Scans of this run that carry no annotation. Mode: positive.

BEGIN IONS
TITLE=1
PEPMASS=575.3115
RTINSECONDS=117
70.063 19
120.085 55
217.134 84
218.141 22
226.119 40
227.117 20
230.115 13
234.113 15
244.127 41
245.128 51
245.213 17
246.143 13
314.139 22
323.167 14
331.164 100
342.178 14
428.208 91
429.213 36
END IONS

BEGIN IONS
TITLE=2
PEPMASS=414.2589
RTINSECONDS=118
70.067 9
86.099 10
116.071 6
130.052 17
143.121 12
147.080 65
148.076 5
213.128 14
227.107 10
244.133 100
245.135 8
END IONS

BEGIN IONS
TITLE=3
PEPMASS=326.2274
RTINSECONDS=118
70.068 6
94.075 5
97.991 4
116.074 8
126.052 5
128.071 4
129.105 5
175.081 5
183.153 15
190.037 15
190.107 5
192.028 5
199.123 5
208.108 5
213.127 100
214.129 13
229.170 6
242.089 5
END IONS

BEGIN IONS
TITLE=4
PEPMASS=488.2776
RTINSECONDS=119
102.057 15
120.082 22
122.056 12
136.083 10
147.077 26
173.086 11
182.050 14
217.133 52
218.135 21
228.113 10
229.159 66
235.080 11
244.132 100
245.127 25
340.153 11
341.184 66
342.196 13
486.349 11
END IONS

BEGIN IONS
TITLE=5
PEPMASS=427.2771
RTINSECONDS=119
70.069 11
98.067 19
130.055 25
183.152 65
195.111 17
211.140 22
215.145 15
217.123 86
220.148 11
228.106 12
229.166 15
244.130 52
245.120 16
267.118 13
314.172 100
315.167 13
350.843 14
351.082 11
END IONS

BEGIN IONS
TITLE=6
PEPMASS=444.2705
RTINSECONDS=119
117.080 7
130.050 9
147.080 14
172.117 8
173.134 18
174.135 10
213.121 13
217.120 7
227.106 27
230.126 23
231.102 73
232.130 8
233.110 8
244.131 100
245.129 19
247.052 16
253.090 10
329.156 10
END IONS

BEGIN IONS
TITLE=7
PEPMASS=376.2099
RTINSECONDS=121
125.074 35
134.047 12
136.075 26
155.086 27
181.102 41
182.106 16
183.089 12
215.143 13
229.160 64
233.134 44
239.147 12
245.104 15
279.140 25
294.181 27
295.179 12
312.194 100
313.208 15
342.171 12
END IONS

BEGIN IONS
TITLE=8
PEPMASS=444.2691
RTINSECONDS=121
70.068 8
84.079 5
86.101 7
115.089 5
116.071 6
130.054 29
147.077 43
164.102 5
173.129 40
198.081 5
215.146 15
219.100 5
227.105 29
230.124 7
231.098 11
244.132 100
245.122 18
408.232 6
END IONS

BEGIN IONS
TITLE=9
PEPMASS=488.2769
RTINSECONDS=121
70.068 17
120.086 20
129.072 25
136.077 8
147.079 11
154.076 14
182.047 43
217.135 63
225.122 9
226.120 8
227.092 8
229.158 100
240.099 15
244.132 65
245.130 33
341.188 61
342.190 9
427.225 10
END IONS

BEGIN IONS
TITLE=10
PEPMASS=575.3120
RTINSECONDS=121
70.070 31
120.080 19
195.114 14
198.126 17
217.135 100
218.141 19
222.110 13
226.127 31
234.113 35
244.134 23
245.130 24
313.157 13
314.137 22
331.168 32
332.170 13
410.192 13
428.217 91
429.218 25
END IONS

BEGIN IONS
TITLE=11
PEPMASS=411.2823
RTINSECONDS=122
70.069 14
116.074 12
171.150 12
199.150 4
213.126 100
214.133 15
END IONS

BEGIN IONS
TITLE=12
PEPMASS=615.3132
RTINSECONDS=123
129.108 5
150.060 5
181.100 5
209.094 8
222.127 4
240.138 14
247.115 100
248.116 11
286.147 4
351.165 14
369.179 17
END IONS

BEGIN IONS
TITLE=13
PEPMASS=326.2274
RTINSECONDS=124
70.068 23
86.099 19
116.070 5
117.075 5
172.044 4
183.154 10
213.125 100
214.134 10
215.130 5
END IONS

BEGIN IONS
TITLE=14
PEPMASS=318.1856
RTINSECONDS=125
70.067 37
84.080 29
120.081 33
125.079 20
130.066 34
135.097 19
147.116 16
151.086 24
153.103 24
203.122 22
217.132 18
227.117 39
228.128 24
229.143 16
244.169 57
255.115 20
300.172 100
301.176 38
END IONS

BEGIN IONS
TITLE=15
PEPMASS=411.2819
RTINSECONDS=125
70.068 9
72.083 11
110.071 9
116.077 11
129.105 9
139.097 7
153.098 7
171.145 8
181.052 8
185.019 8
195.114 8
211.144 10
213.127 100
216.147 7
251.147 7
305.348 8
315.058 11
395.151 8
END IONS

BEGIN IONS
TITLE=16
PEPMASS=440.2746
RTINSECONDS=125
70.068 15
86.096 14
115.089 19
167.085 18
181.093 12
183.150 46
184.110 42
195.081 20
196.064 38
211.144 34
212.106 100
213.088 27
229.161 37
230.119 26
310.142 23
325.187 12
327.164 51
328.164 23
END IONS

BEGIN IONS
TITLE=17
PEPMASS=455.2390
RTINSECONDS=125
70.068 13
86.098 8
144.087 9
153.138 10
162.107 7
167.081 10
181.102 10
195.078 13
197.131 23
213.084 7
215.143 100
216.143 9
225.122 9
229.123 7
241.085 11
245.116 11
360.193 7
411.885 7
END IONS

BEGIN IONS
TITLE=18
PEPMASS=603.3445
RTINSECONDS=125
70.068 6
129.105 6
147.077 13
169.132 5
197.130 32
227.107 7
229.155 5
231.063 4
233.128 12
244.131 100
245.130 10
261.129 11
314.180 5
326.168 6
343.197 5
360.197 9
407.193 16
504.252 8
END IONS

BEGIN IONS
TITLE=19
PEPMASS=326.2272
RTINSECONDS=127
70.068 26
86.098 12
98.058 5
116.071 17
172.045 8
183.155 9
190.034 5
213.127 100
214.126 7
215.144 6
229.162 10
END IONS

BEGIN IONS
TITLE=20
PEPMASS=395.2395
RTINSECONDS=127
70.067 21
110.072 42
120.085 14
148.101 11
155.096 43
156.098 14
176.092 16
217.127 33
231.096 13
245.128 14
249.098 23
266.130 100
267.128 13
296.163 11
300.145 13
314.174 13
328.146 17
339.204 15
END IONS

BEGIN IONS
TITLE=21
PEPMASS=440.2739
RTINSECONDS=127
116.078 16
167.088 31
169.136 29
171.079 21
183.156 38
184.116 20
195.086 17
196.064 31
211.146 49
212.107 100
213.100 25
214.104 12
229.158 69
230.120 34
244.169 12
310.141 16
326.197 15
327.167 57
END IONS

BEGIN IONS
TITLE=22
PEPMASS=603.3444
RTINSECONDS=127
70.068 5
147.083 11
169.137 7
197.129 21
198.135 4
227.102 7
233.130 8
244.133 100
245.131 10
261.127 17
360.194 8
407.187 8
END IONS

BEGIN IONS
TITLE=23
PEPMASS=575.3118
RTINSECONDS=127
130.051 20
215.145 27
217.133 97
226.121 28
229.149 17
234.113 26
245.132 52
251.155 13
314.132 13
321.129 14
323.174 15
331.163 57
332.162 13
343.186 17
428.215 100
430.216 15
470.229 18
550.829 13
END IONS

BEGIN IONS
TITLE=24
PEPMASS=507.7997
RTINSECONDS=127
110.071 36
182.113 16
191.085 21
208.116 24
213.122 25
215.144 18
217.122 100
218.122 30
235.125 16
246.118 27
266.126 23
314.170 55
328.148 16
346.156 32
363.181 44
474.216 33
476.253 20
491.240 30
END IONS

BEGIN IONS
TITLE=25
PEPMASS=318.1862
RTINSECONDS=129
70.068 30
84.083 52
86.096 14
120.085 22
130.073 13
147.118 40
153.106 24
181.100 20
182.098 17
217.139 20
227.119 63
228.117 14
244.171 50
245.165 13
255.115 31
282.164 16
300.171 100
301.170 24
END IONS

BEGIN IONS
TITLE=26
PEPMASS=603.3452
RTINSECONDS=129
136.078 7
147.081 14
169.134 7
197.132 20
227.108 5
233.131 6
244.134 100
245.134 11
261.127 6
407.194 9
END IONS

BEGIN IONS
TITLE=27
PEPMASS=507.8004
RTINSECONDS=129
70.067 18
155.097 17
191.085 20
195.116 12
199.106 12
217.123 100
226.128 13
237.120 16
246.121 27
266.127 17
314.173 67
315.176 12
328.189 17
345.170 26
346.153 16
363.182 24
473.229 21
474.213 29
END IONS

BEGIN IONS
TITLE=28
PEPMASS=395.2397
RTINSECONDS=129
70.069 24
110.075 40
155.094 56
183.154 11
204.083 8
207.121 8
209.094 10
217.121 45
218.129 16
220.113 11
245.119 8
246.123 10
248.117 13
249.103 38
266.129 100
300.144 8
328.135 15
339.199 7
END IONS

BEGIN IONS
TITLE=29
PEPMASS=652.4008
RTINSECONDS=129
181.103 6
183.155 5
208.111 15
209.095 7
211.149 4
217.122 29
226.124 9
276.175 8
314.175 100
315.174 16
321.195 8
322.185 15
339.206 28
391.238 4
427.260 6
634.361 10
END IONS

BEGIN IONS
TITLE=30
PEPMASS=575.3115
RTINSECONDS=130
120.086 33
195.111 19
215.143 38
216.132 21
217.135 75
226.123 37
230.115 49
231.120 19
234.104 22
243.132 19
244.129 35
245.130 73
331.164 75
376.192 23
428.213 100
429.207 40
442.256 19
575.309 22
END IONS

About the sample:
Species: Pseudomonas aeruginosa
Instrument: microTOF LC
Sample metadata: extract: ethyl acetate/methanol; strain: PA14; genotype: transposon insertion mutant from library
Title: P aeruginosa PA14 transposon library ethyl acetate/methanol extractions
